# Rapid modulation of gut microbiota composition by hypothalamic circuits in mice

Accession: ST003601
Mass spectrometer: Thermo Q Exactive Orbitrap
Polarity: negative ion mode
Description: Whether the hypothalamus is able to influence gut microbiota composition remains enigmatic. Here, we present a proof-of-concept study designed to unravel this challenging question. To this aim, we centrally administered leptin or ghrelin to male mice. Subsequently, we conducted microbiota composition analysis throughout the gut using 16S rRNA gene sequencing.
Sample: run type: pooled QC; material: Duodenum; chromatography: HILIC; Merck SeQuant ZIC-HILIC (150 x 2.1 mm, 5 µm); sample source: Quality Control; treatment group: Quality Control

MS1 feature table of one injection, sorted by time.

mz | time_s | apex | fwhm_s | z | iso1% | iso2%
174.0419 | 1829 | 2.4e4 | 48 | - | - | -
213.9379 | 1832 | 3.4e4 | 13 | - | - | -
307.8728 | 1832 | 2.3e4 | 35 | - | - | -
140.9816 | 1832 | 2.0e4 | 23 | - | - | -
141.0210 | 1832 | 1.9e4 | 35 | - | - | -
130.9937 | 1832 | 1.9e4 | 39 | - | - | -
66.0097 | 1836 | 4.1e5 | 32 | - | - | -
82.9723 | 1836 | 3.9e5 | 71 | - | - | -
169.0153 | 1836 | 3.8e4 | 71 | - | - | -
155.8753 | 1836 | 2.6e4 | 32 | - | - | -
100.0048 | 1836 | 2.3e4 | 16 | - | - | -
113.0257 | 1836 | 2.2e4 | 16 | - | - | -
138.0320 | 1839 | 1.1e5 | 142 | - | - | -
150.0319 | 1839 | 3.2e4 | 64 | - | - | -
353.2003 | 1839 | 3.1e4 | 90 | - | - | -
145.9248 | 1839 | 3.0e4 | 19 | - | - | -
168.8880 | 1839 | 2.5e4 | 32 | - | - | -
154.9294 | 1839 | 2.4e4 | 45 | - | - | -
196.9210 | 1839 | 2.1e4 | 32 | - | - | -
112.9826 | 1842 | 6.4e4 | 45 | - | - | -
146.9610 | 1842 | 4.8e4 | 32 | - | - | -
106.0420 | 1845 | 2.9e4 | 23 | - | - | -
280.8539 | 1845 | 2.9e4 | 61 | - | - | -
84.0207 | 1845 | 1.8e4 | 29 | - | - | -
119.9871 | 1845 | 1.6e4 | 39 | - | - | -
137.0001 | 1848 | 6.5e4 | 23 | - | - | -
251.8384 | 1848 | 3.7e4 | 113 | - | - | -
299.9186 | 1848 | 3.7e4 | 39 | - | - | -
120.0215 | 1848 | 3.4e4 | 87 | - | - | -
181.0376 | 1848 | 3.2e4 | 90 | - | - | -
208.8455 | 1848 | 2.7e4 | 52 | - | - | -
204.9740 | 1848 | 2.6e4 | 29 | - | - | -
132.0313 | 1848 | 2.5e4 | 32 | - | - | -
91.0224 | 1848 | 2.4e4 | 55 | - | - | -
125.8742 | 1848 | 2.3e4 | 32 | - | - | -
127.0049 | 1848 | 2.3e4 | 42 | - | - | -
179.0217 | 1848 | 2.2e4 | 16 | - | - | -
92.0106 | 1852 | 4.2e4 | 74 | - | - | -
424.1771 | 1852 | 2.7e4 | 45 | - | - | -
177.9140 | 1855 | 2.5e4 | 26 | - | - | -
160.0162 | 1855 | 1.7e4 | 35 | - | - | -
167.0472 | 1858 | 2.5e4 | 119 | - | - | -
171.8326 | 1858 | 2.4e4 | 61 | - | - | -
146.0119 | 1858 | 1.7e4 | 19 | - | - | -
61.9901 | 1861 | 7.0e4 | 13 | - | - | -
68.9934 | 1861 | 4.8e4 | 45 | - | - | -
212.9798 | 1861 | 2.9e4 | 19 | - | - | -
145.0630 | 1861 | 2.8e4 | 129 | - | - | -
303.2326 | 1861 | 2.6e4 | 106 | - | - | -
253.8347 | 1861 | 2.6e4 | 19 | - | - | -
199.8875 | 1861 | 2.3e4 | 32 | - | - | -
83.0255 | 1865 | 4.7e5 | 90 | - | - | -
91.0273 | 1865 | 1.6e5 | 52 | - | - | -
173.0829 | 1865 | 3.6e4 | 132 | - | - | -
94.0121 | 1865 | 3.1e4 | 16 | - | - | -
142.9251 | 1865 | 2.8e4 | 87 | - | - | -
168.0313 | 1865 | 2.8e4 | 45 | - | - | -
350.1253 | 1865 | 2.7e4 | 58 | - | - | -
229.9374 | 1865 | 2.6e4 | 48 | - | - | -
321.8498 | 1865 | 2.4e4 | 19 | - | - | -
132.0215 | 1865 | 1.9e4 | 42 | - | - | -
112.9911 | 1868 | 8.4e4 | 45 | - | - | -
191.8594 | 1868 | 3.7e4 | 32 | - | - | -
182.9707 | 1868 | 3.6e4 | 58 | - | - | -
314.9257 | 1868 | 2.0e4 | 32 | - | - | -
137.0002 | 1871 | 5.8e4 | 19 | - | - | -
128.9955 | 1871 | 2.6e4 | 45 | - | - | -
112.0054 | 1871 | 2.6e4 | 39 | - | - | -
117.9299 | 1871 | 2.5e4 | 97 | - | - | -
74.9403 | 1871 | 2.1e4 | 64 | - | - | -
69.9989 | 1871 | 1.4e4 | 29 | - | - | -
112.9826 | 1877 | 5.5e4 | 52 | - | - | -
140.9770 | 1877 | 3.2e4 | 97 | - | - | -
90.0103 | 1877 | 2.7e4 | 29 | - | - | -
82.9723 | 1881 | 3.8e5 | 42 | - | - | -
150.0018 | 1881 | 4.4e4 | 100 | - | - | -
193.0366 | 1881 | 2.4e4 | 32 | - | - | -
84.0096 | 1884 | 1.3e5 | 193 | - | - | -
362.9731 | 1884 | 3.9e4 | 90 | - | - | -
184.9852 | 1884 | 3.1e4 | 84 | - | - | -
161.9146 | 1884 | 2.7e4 | 135 | - | - | -
128.8793 | 1884 | 2.7e4 | 16 | - | - | -
183.0151 | 1884 | 2.1e4 | 23 | - | - | -
348.8689 | 1884 | 1.6e4 | 32 | - | - | -
125.9301 | 1887 | 3.9e5 | 190 | - | - | -
72.9932 | 1887 | 7.0e4 | 193 | - | - | -
183.0107 | 1887 | 4.0e4 | 113 | - | - | -
229.9374 | 1887 | 3.8e4 | 29 | - | - | -
191.1082 | 1887 | 3.3e4 | 139 | - | - | -
145.9246 | 1887 | 3.1e4 | 55 | - | - | -
220.8736 | 1887 | 2.8e4 | 26 | - | - | -
126.9817 | 1887 | 2.0e4 | 23 | - | - | -
66.0097 | 1890 | 4.3e5 | 58 | - | - | -
424.1771 | 1890 | 3.7e4 | 29 | - | - | -
202.9297 | 1890 | 3.5e4 | 61 | - | - | -
142.9250 | 1890 | 2.7e4 | 58 | - | - | -
186.0426 | 1890 | 2.6e4 | 45 | - | - | -
125.8743 | 1890 | 2.2e4 | 13 | - | - | -
90.9813 | 1894 | 1.6e5 | 58 | - | - | -
91.0284 | 1894 | 7.3e4 | 32 | - | - | -
136.0356 | 1894 | 2.5e4 | 42 | - | - | -
128.9954 | 1894 | 2.3e4 | 35 | - | - | -
98.0256 | 1894 | 2.3e4 | 68 | - | - | -
61.9752 | 1894 | 2.3e4 | 87 | - | - | -
146.9731 | 1897 | 6.2e4 | 68 | - | - | -
112.8972 | 1897 | 2.6e4 | 26 | - | - | -
347.8610 | 1897 | 2.0e4 | 39 | - | - | -
390.8540 | 1897 | 1.8e4 | 26 | - | - | -
279.2326 | 1900 | 3.0e4 | 42 | - | - | -
261.8127 | 1900 | 2.5e4 | 45 | - | - | -
154.9326 | 1900 | 2.4e4 | 84 | - | - | -
182.9587 | 1900 | 2.1e4 | 23 | - | - | -
186.8980 | 1900 | 2.1e4 | 42 | - | - | -
91.0016 | 1903 | 5.5e5 | 32 | - | - | -
82.0301 | 1903 | 1.5e4 | 13 | - | - | -
61.9863 | 1906 | 5.6e4 | 32 | - | - | -
168.8881 | 1906 | 3.3e4 | 52 | - | - | -
221.0016 | 1906 | 3.2e4 | 19 | - | - | -
113.0257 | 1906 | 2.7e4 | 90 | - | - | -
91.0213 | 1906 | 2.4e4 | 39 | - | - | -
399.2750 | 1906 | 2.3e4 | 42 | - | - | -
84.9912 | 1910 | 1.7e5 | 216 | - | - | -
61.9899 | 1910 | 5.9e4 | 23 | - | - | -
176.8440 | 1910 | 2.5e4 | 55 | - | - | -
119.0263 | 1910 | 2.5e4 | 29 | - | - | -
154.9295 | 1910 | 1.8e4 | 26 | - | - | -
112.9553 | 1913 | 2.1e4 | 39 | - | - | -
142.0519 | 1913 | 1.5e4 | 19 | - | - | -
140.0113 | 1916 | 5.4e4 | 23 | - | - | -
279.9603 | 1916 | 2.3e4 | 26 | - | - | -
119.0362 | 1916 | 1.9e4 | 39 | - | - | -
145.0165 | 1919 | 3.2e4 | 29 | - | - | -
144.0677 | 1919 | 2.4e4 | 39 | - | - | -
99.9268 | 1923 | 3.3e4 | 42 | - | - | -
199.8875 | 1923 | 2.4e4 | 35 | - | - | -
61.9751 | 1923 | 2.1e4 | 48 | - | - | -
66.0097 | 1926 | 4.3e5 | 29 | - | - | -
241.8990 | 1926 | 4.9e4 | 45 | - | - | -
169.0153 | 1926 | 3.6e4 | 74 | - | - | -
350.1254 | 1926 | 3.0e4 | 23 | - | - | -
98.9076 | 1926 | 2.9e4 | 32 | - | - | -
144.0214 | 1926 | 2.1e4 | 26 | - | - | -
168.8334 | 1926 | 1.6e4 | 42 | - | - | -
91.0272 | 1929 | 1.5e5 | 19 | - | - | -
146.9740 | 1929 | 5.4e4 | 19 | - | - | -
280.8541 | 1929 | 3.2e4 | 65 | - | - | -
130.0424 | 1929 | 2.5e4 | 26 | - | - | -
152.0113 | 1929 | 2.4e4 | 35 | - | - | -
99.0095 | 1929 | 2.3e4 | 26 | - | - | -
157.0517 | 1929 | 2.2e4 | 81 | - | - | -
90.9857 | 1929 | 2.2e4 | 26 | - | - | -
125.8742 | 1929 | 1.7e4 | 29 | - | - | -
158.0833 | 1932 | 4.0e4 | 42 | - | - | -
181.9005 | 1932 | 3.4e4 | 122 | - | - | -
127.0526 | 1932 | 3.0e4 | 106 | - | - | -
358.9374 | 1932 | 1.6e4 | 23 | - | - | -
112.9825 | 1939 | 6.0e4 | 13 | - | - | -
141.0318 | 1939 | 2.0e4 | 52 | - | - | -
146.9604 | 1942 | 5.3e4 | 29 | - | - | -
155.8667 | 1942 | 2.5e4 | 32 | - | - | -
182.9217 | 1945 | 6.2e4 | 32 | - | - | -
348.8691 | 1945 | 3.1e4 | 39 | - | - | -
401.8987 | 1945 | 2.5e4 | 19 | - | - | -
146.9841 | 1945 | 2.1e4 | 29 | - | - | -
157.8731 | 1948 | 2.1e4 | 29 | - | - | -
127.8714 | 1948 | 2.0e4 | 35 | - | - | -
91.0276 | 1952 | 1.5e5 | 71 | - | - | -
159.9731 | 1952 | 2.5e4 | 58 | - | - | -
137.0004 | 1955 | 8.0e4 | 65 | - | - | -
86.9973 | 1955 | 2.5e4 | 26 | - | - | -
61.9859 | 1958 | 7.5e4 | 26 | - | - | -
167.9978 | 1958 | 2.6e4 | 26 | - | - | -
146.0218 | 1958 | 2.0e4 | 26 | - | - | -
90.9806 | 1965 | 1.2e5 | 20 | - | - | -
